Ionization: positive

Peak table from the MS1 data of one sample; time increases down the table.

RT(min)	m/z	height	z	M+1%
4.58	787.205	5.7e1	-	-
4.58	609.196	2.7e1	-	-
4.58	145.928	1.5e1	-	-
4.58	115.961	1.2e1	-	-
4.61	154.993	1.6e1	-	-
4.61	169.975	1.5e1	-	-
4.63	159.962	1.2e1	-	-
4.64	577.162	1.3e1	-	-
4.65	323.128	7.2e1	-	-
4.65	358.143	6.4e1	-	-
4.65	141.955	3.9e1	-	-
4.65	115.964	1.4e1	-	-
4.67	596.146	1.8e1	-	-
4.68	595.174	3.1e1	-	-
4.70	186.957	4.5e1	-	-
4.71	128.951	5.9e1	1	7
4.71	557.160	2.1e1	-	-
4.72	171.990	1.6e1	-	-
4.72	169.979	1.5e1	-	-
4.73	111.981	1.9e1	-	-
4.74	186.961	4.0e1	-	-
4.74	112.959	1.7e1	-	-
4.75	112.016	2.1e1	-	-
4.76	115.964	1.4e1	-	-
4.76	158.005	1.2e1	-	-
4.77	595.167	2.0e1	-	-
4.81	141.961	5.3e1	-	-
4.82	577.157	2.3e1	-	-
4.84	182.982	1.6e1	-	-
4.85	805.248	4.1e1	-	-
4.85	165.053	2.5e1	-	-
4.85	856.127	2.7e1	-	-
4.85	1571.419	2.5e1	-	-
4.85	857.150	1.1e1	-	-
4.86	177.056	5.2e1	-	-
4.86	795.129	3.8e1	-	-
4.86	797.661	2.8e1	-	-
4.86	1542.430	1.9e1	-	-
4.86	809.130	1.6e1	-	-
4.87	794.167	6.4e1	-	-
4.87	1595.341	4.1e1	-	-
4.87	413.566	1.4e1	-	-
4.88	827.126	3.0e1	-	-
4.88	1565.345	2.0e1	-	-
4.89	648.067	2.8e1	-	-
4.90	110.017	1.7e1	-	-
4.91	509.126	4.3e1	-	-
4.92	159.971	1.4e1	-	-
4.93	112.016	2.1e1	-	-
4.94	207.066	6.0e1	-	-
4.94	110.020	1.4e1	-	-
4.94	143.958	1.3e1	-	-
4.95	273.172	1.3e1	-	-
4.98	159.965	1.3e1	-	-
5.00	671.184	6.2e1	-	-
5.00	115.963	2.0e1	-	-
5.01	534.219	1.5e1	-	-
5.01	158.003	1.5e1	-	-
5.01	159.960	1.3e1	-	-
5.01	110.015	1.6e1	-	-
5.03	111.986	2.5e1	-	-
5.03	156.964	1.5e1	-	-
5.04	638.183	1.7e1	-	-
5.05	594.268	3.0e1	-	-
5.05	569.319	2.7e1	-	-
5.05	661.152	1.6e1	-	-
5.06	609.178	6.2e1	1	46
5.06	186.959	4.6e1	-	-
5.06	655.177	3.0e1	-	-
5.06	569.308	2.8e1	-	-
5.06	139.987	1.1e1	-	-
5.07	182.976	1.3e1	-	-
5.08	347.071	3.7e1	-	-
5.08	112.956	2.1e1	-	-
5.09	141.961	4.8e1	-	-
5.09	509.128	3.6e1	-	-
5.10	110.016	2.1e1	-	-
5.11	447.185	4.2e1	-	-
5.12	569.195	6.4e1	-	-
5.13	317.036	5.2e1	-	-
5.13	595.157	3.2e1	-	-
5.14	594.279	3.2e1	-	-
5.14	114.974	1.4e1	-	-
5.16	838.752	1.2e1	-	-
5.17	594.260	3.2e1	-	-
5.18	639.193	4.4e1	-	-
5.18	655.172	1.3e1	-	-
5.19	100.508	1.4e1	-	-
5.21	111.982	2.4e1	-	-
5.23	154.989	1.9e1	-	-
5.23	105.035	2.9e1	-	-
5.24	355.101	1.2e1	-	-
5.25	141.962	3.9e1	-	-
5.25	157.998	1.3e1	-	-
5.26	110.017	1.9e1	-	-
5.26	858.179	1.7e1	-	-
5.26	171.994	1.5e1	-	-
5.27	891.170	3.0e1	-	-
5.29	633.081	2.3e1	-	-
5.29	401.153	1.6e1	-	-
5.29	605.085	1.4e1	-	-
5.29	522.250	5.4e1	-	-
5.29	354.092	3.3e1	-	-
5.29	757.204	2.8e1	-	-
5.29	1530.291	2.3e1	-	-
5.30	588.086	6.8e1	-	-
5.30	592.051	6.2e1	1	48
5.30	1531.317	2.3e1	-	-
5.30	332.088	1.6e1	-	-
5.30	169.984	1.5e1	-	-
5.30	112.956	1.1e1	-	-
5.31	145.927	1.2e1	-	-
5.34	111.017	4.7e1	-	-
5.34	171.998	1.2e1	-	-
5.34	195.140	2.5e1	-	-
5.34	143.957	1.3e1	-	-
5.35	393.187	2.9e1	-	-
5.35	191.143	2.7e1	-	-
5.35	133.102	2.4e1	-	-
5.37	112.014	2.4e1	-	-
5.37	100.510	1.4e1	-	-
5.38	145.932	1.6e1	-	-
5.39	117.934	1.1e1	-	-
5.40	835.264	2.6e1	-	-
5.42	159.962	1.4e1	-	-
5.43	112.018	2.6e1	-	-
5.43	115.966	1.6e1	-	-
5.45	128.952	6.3e1	-	-
5.45	171.993	1.5e1	-	-
5.45	149.022	1.8e1	-	-
5.46	186.960	6.1e1	-	-
5.46	659.195	3.1e1	-	-
5.46	139.988	1.3e1	-	-
5.47	169.978	2.4e1	-	-
5.48	159.966	1.2e1	-	-
5.50	182.977	1.8e1	-	-
5.50	156.968	1.7e1	-	-
5.50	744.212	4.8e1	-	-
5.50	111.986	3.3e1	-	-
5.51	745.199	7.2e1	-	-
5.53	754.262	5.9e1	-	-
5.53	691.197	5.0e1	-	-
5.53	112.957	2.1e1	-	-
5.54	139.982	1.3e1	-	-
5.55	715.184	2.2e1	-	-
5.56	115.968	1.6e1	-	-
5.56	802.233	1.6e1	-	-
5.57	557.164	2.6e1	-	-
5.58	801.215	2.8e1	-	-
5.58	241.886	1.1e1	-	-
5.63	111.019	6.7e1	-	-
5.63	128.950	5.8e1	-	-
5.64	719.220	4.2e1	-	-
5.64	145.931	1.5e1	-	-
5.66	771.246	1.3e1	-	-
5.67	186.957	5.7e1	-	-
5.67	111.983	2.4e1	-	-
5.67	258.885	1.4e1	-	-
5.68	567.176	3.9e1	-	-
5.68	117.946	1.2e1	-	-
5.69	100.506	1.4e1	-	-
5.70	111.986	2.9e1	-	-
5.70	493.128	1.9e1	-	-
5.72	773.247	1.5e1	-	-
5.73	579.139	1.7e1	-	-
5.75	229.142	2.0e1	-	-
5.76	213.146	3.6e1	-	-
5.76	115.966	1.6e1	-	-
5.77	149.951	1.3e1	-	-
5.80	110.017	2.1e1	-	-
5.80	331.085	1.8e1	-	-
5.80	169.979	1.7e1	-	-
5.80	154.989	1.2e1	-	-
5.81	579.128	4.9e1	-	-
5.82	100.508	1.7e1	-	-
5.82	145.931	1.7e1	-	-
5.82	171.993	1.4e1	-	-
5.83	186.956	4.1e1	-	-
5.87	112.016	3.5e1	-	-
5.87	111.984	2.4e1	-	-
5.87	241.879	1.6e1	-	-
5.87	154.987	1.5e1	-	-
5.88	186.961	3.5e1	-	-
5.89	112.958	2.0e1	-	-
5.89	237.958	4.5e1	-	-
5.89	139.037	3.3e1	-	-
5.92	237.954	2.5e1	-	-
5.93	114.972	1.2e1	-	-
5.96	184.976	1.3e1	-	-
5.98	115.962	1.8e1	-	-
6.00	112.956	1.4e1	-	-
6.00	115.967	2.1e1	-	-
6.05	128.952	6.8e1	-	-
6.05	699.190	6.1e1	-	-
6.05	258.896	1.1e1	-	-
6.06	659.196	2.9e1	-	-
6.06	149.955	1.9e1	-	-
6.07	112.017	3.2e1	-	-
6.07	182.968	1.3e1	-	-
6.08	139.994	1.5e1	-	-
6.10	115.963	1.8e1	-	-
6.11	112.956	1.6e1	-	-
6.11	114.974	1.6e1	-	-
6.11	303.890	1.1e1	-	-
6.11	184.981	1.5e1	-	-
6.15	186.957	5.3e1	-	-
6.15	111.983	3.2e1	-	-
6.15	169.978	2.0e1	-	-
6.15	241.892	1.4e1	-	-
6.16	145.932	2.1e1	-	-
6.18	156.974	1.2e1	-	-
6.19	154.989	1.7e1	-	-
6.19	139.986	1.2e1	-	-
6.21	115.966	2.3e1	-	-
6.21	158.003	1.6e1	-	-
6.21	171.995	1.3e1	-	-
6.21	117.965	1.3e1	-	-
6.22	143.962	1.4e1	-	-
6.23	114.971	1.6e1	-	-
6.25	111.986	2.3e1	-	-
6.29	689.211	3.8e1	-	-
6.29	100.509	2.3e1	-	-
6.31	179.142	5.1e1	-	-
6.31	197.149	2.0e1	-	-
6.32	430.127	5.4e1	-	-
6.32	111.983	2.2e1	-	-
6.33	481.318	1.8e1	-	-
6.34	669.165	2.0e1	-	-
6.37	447.223	2.0e1	-	-
6.38	159.965	2.1e1	-	-
6.40	417.076	1.6e1	-	-
6.41	141.960	5.3e1	-	-
6.41	873.182	4.6e1	1	58
6.43	156.967	1.7e1	-	-
6.44	171.995	1.9e1	-	-
6.46	419.097	3.2e1	-	-
6.46	729.199	2.7e1	-	-
6.49	159.961	1.3e1	-	-
6.49	269.144	1.2e1	-	-
6.50	186.957	6.0e1	-	-
6.50	112.960	2.1e1	-	-
6.50	142.967	1.1e1	-	-
6.52	111.518	1.3e1	-	-
6.53	126.961	1.2e1	-	-
6.55	110.018	2.9e1	-	-
6.57	149.949	1.3e1	-	-
6.57	258.891	1.2e1	-	-
6.59	112.015	3.5e1	-	-
6.59	102.017	1.2e1	-	-
6.60	241.884	1.4e1	-	-
6.61	315.236	2.9e1	-	-
6.62	171.995	2.4e1	-	-
6.63	156.971	1.9e1	-	-
6.65	112.957	1.5e1	-	-
6.65	110.020	2.5e1	-	-
6.65	159.969	2.0e1	-	-
6.67	186.958	5.6e1	-	-
6.67	154.996	1.9e1	-	-
6.68	139.989	2.1e1	-	-
6.72	145.928	1.5e1	-	-
6.72	275.893	1.2e1	-	-
6.75	114.969	2.1e1	-	-
6.75	169.980	2.0e1	-	-
6.75	112.961	1.6e1	-	-
6.75	111.521	1.1e1	-	-
6.79	186.958	5.7e1	-	-
6.79	156.970	1.7e1	-	-
6.81	159.965	1.8e1	-	-
6.81	182.983	1.4e1	-	-
6.82	184.987	1.2e1	-	-
6.84	117.961	1.2e1	-	-
6.85	158.002	1.3e1	-	-
6.86	139.991	1.3e1	-	-
6.86	111.517	1.2e1	-	-
6.90	184.991	1.2e1	-	-
6.91	112.955	1.7e1	-	-
6.94	154.990	2.3e1	-	-
6.95	258.895	1.2e1	-	-
6.96	157.998	1.4e1	-	-
6.97	141.959	5.8e1	-	-
6.98	115.966	2.3e1	-	-
6.98	159.964	2.2e1	-	-
6.98	599.308	1.9e1	-	-
6.99	171.996	1.4e1	-	-
7.00	143.964	1.6e1	-	-
7.01	186.957	6.8e1	-	-
7.02	112.017	3.2e1	-	-
7.02	114.972	1.5e1	-	-
7.05	117.956	1.6e1	-	-
7.06	115.966	2.3e1	-	-
7.07	171.987	1.7e1	-	-
7.07	158.003	1.2e1	-	-
7.09	182.976	2.0e1	-	-
7.09	241.883	1.9e1	-	-
7.11	143.957	1.6e1	-	-
7.12	159.962	1.5e1	-	-
7.14	294.212	4.8e1	-	-
7.14	149.132	4.5e1	-	-
7.14	213.146	2.3e1	-	-
7.14	387.150	2.0e1	-	-
7.15	266.064	7.2e1	-	-
7.15	383.152	5.9e1	-	-
7.15	235.169	2.7e1	-	-
7.15	177.125	1.9e1	-	-
7.15	114.972	1.2e1	-	-
7.15	713.376	3.0e1	-	-
7.15	110.019	2.9e1	-	-
7.16	266.059	5.3e1	-	-
7.16	159.117	2.8e1	-	-
7.16	135.113	1.2e1	-	-
7.17	142.962	1.3e1	-	-
7.18	111.521	1.3e1	-	-
7.19	365.140	2.7e1	-	-
7.20	112.015	5.2e1	-	-
7.20	169.979	2.0e1	-	-
7.22	154.986	1.5e1	-	-
7.23	114.973	1.8e1	-	-
7.25	112.960	2.5e1	-	-
7.25	140.997	1.2e1	-	-
7.26	171.995	2.3e1	-	-
7.26	100.507	2.1e1	-	-
7.26	241.885	1.7e1	-	-
7.27	527.153	7.3e1	1	35
7.27	258.891	1.6e1	-	-
7.28	115.963	2.3e1	-	-
7.29	186.957	5.7e1	-	-
7.31	112.955	2.4e1	-	-
7.31	156.970	2.0e1	-	-
7.31	141.961	6.1e1	-	-
7.31	117.965	1.1e1	-	-
7.32	159.966	2.1e1	-	-
7.33	527.160	3.7e1	-	-
7.34	115.967	2.6e1	-	-
7.37	114.969	1.9e1	-	-
7.37	241.890	1.6e1	-	-
7.37	396.231	1.1e1	-	-
7.40	154.991	2.6e1	-	-
7.41	145.928	2.4e1	-	-
7.42	111.521	1.5e1	-	-
7.42	126.961	1.3e1	-	-
7.46	143.958	1.3e1	-	-
7.47	186.960	5.8e1	-	-
7.47	110.015	2.8e1	-	-
7.48	111.982	3.4e1	-	-
7.49	141.959	5.4e1	-	-
7.49	182.983	1.5e1	-	-
7.50	147.116	3.0e1	-	-
7.50	115.967	2.6e1	-	-
7.50	238.063	2.1e1	-	-
7.51	112.017	4.3e1	-	-
7.52	165.128	3.8e1	-	-
7.52	323.080	2.6e1	-	-
7.56	167.143	2.5e1	-	-
7.56	100.509	2.1e1	-	-
7.56	383.178	1.1e1	-	-
7.57	385.167	7.1e1	-	-
7.57	362.295	5.5e1	-	-
7.57	177.125	4.2e1	1	20
7.57	159.118	4.1e1	-	-
7.57	267.068	3.7e1	-	-
7.57	426.162	1.2e1	-	-
7.58	213.148	5.2e1	-	-
7.58	147.116	2.4e1	-	-
7.59	149.133	6.8e1	-	-
7.59	389.164	2.4e1	-	-
7.62	113.963	6.4e1	-	-
7.63	145.938	1.5e1	-	-
7.63	253.074	1.3e1	-	-
7.64	354.230	4.8e1	-	-
7.64	184.983	1.2e1	-	-
7.64	100.507	1.8e1	-	-
7.65	601.327	3.3e1	-	-
7.65	114.970	1.3e1	-	-
7.65	111.517	1.2e1	-	-
7.66	133.104	3.2e1	-	-
7.67	237.147	6.1e1	-	-
7.67	271.087	5.9e1	-	-
7.67	135.118	3.1e1	-	-
7.67	273.078	3.0e1	-	-
7.67	137.132	2.4e1	-	-
7.67	133.099	2.0e1	-	-
7.67	215.163	1.8e1	-	-
7.67	484.226	1.6e1	-	-
7.68	119.083	2.6e1	-	-
7.70	112.018	3.4e1	-	-
7.70	198.157	1.6e1	-	-
7.70	239.067	2.1e1	-	-
7.70	143.962	1.5e1	-	-
7.71	135.121	2.2e1	-	-
7.71	182.977	1.9e1	-	-
7.71	111.521	1.4e1	-	-
7.71	105.068	1.2e1	-	-
7.72	110.019	2.8e1	-	-
7.73	186.959	5.2e1	-	-
7.73	119.088	2.1e1	-	-
7.75	112.014	4.0e1	-	-
7.75	115.966	2.4e1	-	-
7.75	309.099	1.1e1	-	-
7.76	139.988	1.6e1	-	-
7.79	241.883	1.8e1	-	-
